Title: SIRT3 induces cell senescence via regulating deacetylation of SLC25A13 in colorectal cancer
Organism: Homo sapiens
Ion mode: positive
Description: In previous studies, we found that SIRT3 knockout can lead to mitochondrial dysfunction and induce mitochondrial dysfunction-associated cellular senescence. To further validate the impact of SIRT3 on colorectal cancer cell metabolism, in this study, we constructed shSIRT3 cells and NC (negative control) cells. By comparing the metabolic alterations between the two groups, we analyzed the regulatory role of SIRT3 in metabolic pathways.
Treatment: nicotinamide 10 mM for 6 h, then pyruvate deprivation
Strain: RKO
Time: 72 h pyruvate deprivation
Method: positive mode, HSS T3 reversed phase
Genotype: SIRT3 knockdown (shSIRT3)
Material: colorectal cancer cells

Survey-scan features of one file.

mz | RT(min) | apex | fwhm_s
113.096 | 7.43 | 4.2e5 | 118
116.972 | 7.45 | 1.4e6 | 136
115.036 | 7.45 | 7.6e5 | 19
104.107 | 7.46 | 5.1e6 | 32
113.059 | 7.49 | 6.6e5 | 41
283.262 | 7.51 | 1.4e6 | 388
117.091 | 7.51 | 1.0e6 | 298
85.084 | 7.54 | 3.2e6 | 276
184.985 | 7.54 | 2.6e6 | 180
186.980 | 7.54 | 1.1e6 | 113
114.956 | 7.54 | 4.2e5 | 67
84.078 | 7.54 | 4.2e5 | 31
153.127 | 7.55 | 7.1e5 | 262
137.070 | 7.55 | 6.8e5 | 27
265.110 | 7.57 | 9.6e5 | 23
103.075 | 7.58 | 1.6e6 | 212
93.070 | 7.58 | 5.9e5 | 261
97.101 | 7.60 | 1.0e6 | 254
111.117 | 7.61 | 1.1e6 | 392
114.073 | 7.63 | 1.6e6 | 192
130.966 | 7.63 | 1.1e6 | 180
118.967 | 7.63 | 5.9e5 | 118
143.958 | 7.63 | 5.2e5 | 115
98.984 | 7.64 | 4.0e6 | 32
148.060 | 7.64 | 6.9e5 | 36
171.992 | 7.64 | 4.7e5 | 118
91.057 | 7.66 | 1.1e6 | 297
120.065 | 7.66 | 1.1e6 | 40
114.066 | 7.67 | 2.9e6 | 522
256.262 | 7.67 | 4.1e5 | 246
331.282 | 7.67 | 3.9e5 | 121
369.350 | 7.69 | 5.5e5 | 274
115.075 | 7.70 | 5.9e5 | 12
182.561 | 7.70 | 5.8e5 | 17
102.091 | 7.72 | 4.7e6 | 258
132.076 | 7.72 | 3.1e6 | 13
125.096 | 7.72 | 4.5e5 | 251
140.070 | 7.76 | 6.5e5 | 45
105.070 | 7.76 | 5.2e5 | 119
380.110 | 7.78 | 4.7e6 | 23
160.075 | 7.78 | 1.1e6 | 14
119.085 | 7.78 | 7.0e5 | 313
391.282 | 7.78 | 5.5e5 | 209
177.101 | 7.78 | 3.9e5 | 9
219.018 | 7.79 | 6.7e5 | 114
160.107 | 7.82 | 2.4e6 | 23
143.081 | 7.82 | 5.9e5 | 28
137.132 | 7.84 | 3.2e6 | 124
146.961 | 7.84 | 9.2e5 | 204
297.081 | 7.84 | 5.5e5 | 102
142.097 | 7.85 | 8.2e5 | 17
101.060 | 7.88 | 1.8e6 | 113
136.021 | 7.88 | 1.3e6 | 348
127.111 | 7.88 | 8.2e5 | 304
131.033 | 7.88 | 6.8e5 | 253
175.976 | 7.88 | 5.1e5 | 113
121.122 | 7.91 | 1.5e6 | 125
98.096 | 7.91 | 1.5e6 | 219
115.075 | 7.91 | 5.3e5 | 9
103.112 | 7.91 | 4.6e5 | 75
445.118 | 7.91 | 4.4e5 | 113
116.070 | 7.94 | 2.4e6 | 283
124.039 | 7.94 | 2.0e6 | 129
223.063 | 7.96 | 1.6e6 | 314
139.038 | 7.96 | 6.5e5 | 43
102.099 | 7.96 | 5.2e5 | 183
158.961 | 7.97 | 5.1e6 | 192
87.081 | 7.97 | 3.6e6 | 209
128.950 | 7.97 | 2.6e6 | 118
201.007 | 7.97 | 2.2e6 | 114
186.955 | 7.97 | 2.2e6 | 32
199.987 | 7.97 | 4.5e5 | 103
608.086 | 7.97 | 4.4e5 | 5
182.984 | 7.99 | 4.8e6 | 4
113.963 | 7.99 | 4.6e6 | 157
159.968 | 7.99 | 4.4e6 | 155
200.971 | 7.99 | 2.0e6 | 3
223.987 | 7.99 | 1.8e6 | 3
405.007 | 7.99 | 6.1e5 | 4
139.963 | 7.99 | 4.9e5 | 4
413.085 | 8.02 | 2.0e6 | 37
291.083 | 8.02 | 1.6e6 | 4
325.421 | 8.02 | 1.6e6 | 3
364.097 | 8.02 | 1.1e6 | 4
336.084 | 8.02 | 9.2e5 | 3
134.027 | 8.02 | 3.9e5 | 9
270.143 | 8.03 | 6.1e6 | 4
415.162 | 8.03 | 6.0e6 | 3
535.198 | 8.03 | 5.8e6 | 3
253.092 | 8.03 | 5.2e6 | 3
110.035 | 8.03 | 5.1e6 | 4
355.092 | 8.03 | 4.5e6 | 3
278.611 | 8.03 | 4.5e6 | 4
400.144 | 8.03 | 4.4e6 | 3
388.107 | 8.03 | 4.1e6 | 6
307.082 | 8.03 | 3.9e6 | 5
371.603 | 8.03 | 3.9e6 | 4
472.238 | 8.03 | 3.5e6 | 3
119.035 | 8.03 | 3.2e6 | 4
251.615 | 8.03 | 3.1e6 | 3
731.280 | 8.03 | 3.1e6 | 3
362.100 | 8.03 | 2.7e6 | 4
249.133 | 8.03 | 2.5e6 | 3
435.152 | 8.03 | 2.5e6 | 3
364.115 | 8.03 | 2.5e6 | 4
222.111 | 8.03 | 2.4e6 | 5
330.058 | 8.03 | 2.2e6 | 5
335.094 | 8.03 | 2.2e6 | 3
267.144 | 8.03 | 2.1e6 | 3
475.158 | 8.03 | 2.1e6 | 4
253.105 | 8.03 | 2.1e6 | 3
179.128 | 8.03 | 2.1e6 | 3
364.063 | 8.03 | 2.1e6 | 4
246.129 | 8.03 | 2.0e6 | 3
244.164 | 8.03 | 1.9e6 | 4
373.206 | 8.03 | 1.8e6 | 3
378.079 | 8.03 | 1.7e6 | 4
430.228 | 8.03 | 1.6e6 | 3
270.083 | 8.03 | 1.6e6 | 4
348.068 | 8.03 | 1.6e6 | 3
558.131 | 8.03 | 1.6e6 | 4
389.084 | 8.03 | 1.6e6 | 5
182.080 | 8.03 | 1.6e6 | 4
466.110 | 8.03 | 1.5e6 | 3
466.189 | 8.03 | 1.5e6 | 4
343.092 | 8.03 | 1.5e6 | 5
777.159 | 8.03 | 1.5e6 | 4
479.178 | 8.03 | 1.4e6 | 3
133.049 | 8.03 | 1.4e6 | 5
745.197 | 8.03 | 1.4e6 | 4
410.165 | 8.03 | 1.3e6 | 3
350.601 | 8.03 | 1.3e6 | 4
236.073 | 8.03 | 1.3e6 | 4
334.159 | 8.03 | 1.2e6 | 3
401.212 | 8.03 | 1.2e6 | 3
128.045 | 8.03 | 1.2e6 | 4
597.153 | 8.03 | 1.2e6 | 3
389.165 | 8.03 | 1.2e6 | 3
371.190 | 8.03 | 1.1e6 | 3
342.164 | 8.03 | 1.1e6 | 3
606.152 | 8.03 | 1.0e6 | 3
341.180 | 8.03 | 9.9e5 | 4
150.054 | 8.03 | 9.8e5 | 3
272.123 | 8.03 | 9.2e5 | 3
126.066 | 8.03 | 8.8e5 | 3
574.127 | 8.03 | 8.7e5 | 3
613.155 | 8.03 | 8.6e5 | 3
109.051 | 8.03 | 8.6e5 | 4
306.746 | 8.03 | 8.4e5 | 4
108.081 | 8.03 | 8.4e5 | 5
361.170 | 8.03 | 7.5e5 | 10
239.101 | 8.03 | 4.6e5 | 4
568.171 | 8.05 | 5.6e6 | 3
132.101 | 8.05 | 5.6e6 | 6
224.077 | 8.05 | 5.2e6 | 4
360.105 | 8.05 | 3.3e6 | 3
256.079 | 8.05 | 3.2e6 | 4
440.212 | 8.05 | 3.0e6 | 3
262.164 | 8.05 | 2.5e6 | 3
384.087 | 8.05 | 2.3e6 | 3
299.080 | 8.05 | 2.2e6 | 4
326.144 | 8.05 | 2.2e6 | 3
283.654 | 8.05 | 2.2e6 | 4
217.154 | 8.05 | 2.1e6 | 3
291.153 | 8.05 | 2.0e6 | 4
86.097 | 8.05 | 2.0e6 | 5
263.095 | 8.05 | 2.0e6 | 3
272.090 | 8.05 | 1.9e6 | 5
376.100 | 8.05 | 1.6e6 | 4
601.243 | 8.05 | 1.5e6 | 5
207.638 | 8.05 | 1.4e6 | 3
253.117 | 8.05 | 1.4e6 | 3
330.164 | 8.05 | 1.4e6 | 3
655.165 | 8.05 | 1.2e6 | 3
499.113 | 8.05 | 1.2e6 | 3
150.077 | 8.05 | 1.1e6 | 4
239.148 | 8.05 | 1.1e6 | 5
264.143 | 8.05 | 1.0e6 | 6
314.169 | 8.05 | 9.9e5 | 4
399.185 | 8.05 | 9.1e5 | 4
487.628 | 8.05 | 8.8e5 | 3
271.139 | 8.05 | 8.1e5 | 5
139.086 | 8.05 | 7.3e5 | 5
202.072 | 8.05 | 6.4e5 | 5
368.143 | 8.06 | 4.3e6 | 3
271.073 | 8.06 | 4.0e6 | 3
297.107 | 8.06 | 3.5e6 | 3
556.152 | 8.06 | 3.3e6 | 3
593.245 | 8.06 | 3.0e6 | 5
460.191 | 8.06 | 2.5e6 | 3
266.123 | 8.06 | 2.5e6 | 3
151.096 | 8.06 | 2.4e6 | 3
215.138 | 8.06 | 1.9e6 | 4
220.063 | 8.06 | 1.8e6 | 4
173.078 | 8.06 | 1.8e6 | 5
422.120 | 8.06 | 1.6e6 | 5
238.092 | 8.06 | 1.6e6 | 4
461.131 | 8.06 | 1.5e6 | 4
532.141 | 8.06 | 1.4e6 | 4
667.166 | 8.06 | 1.3e6 | 3
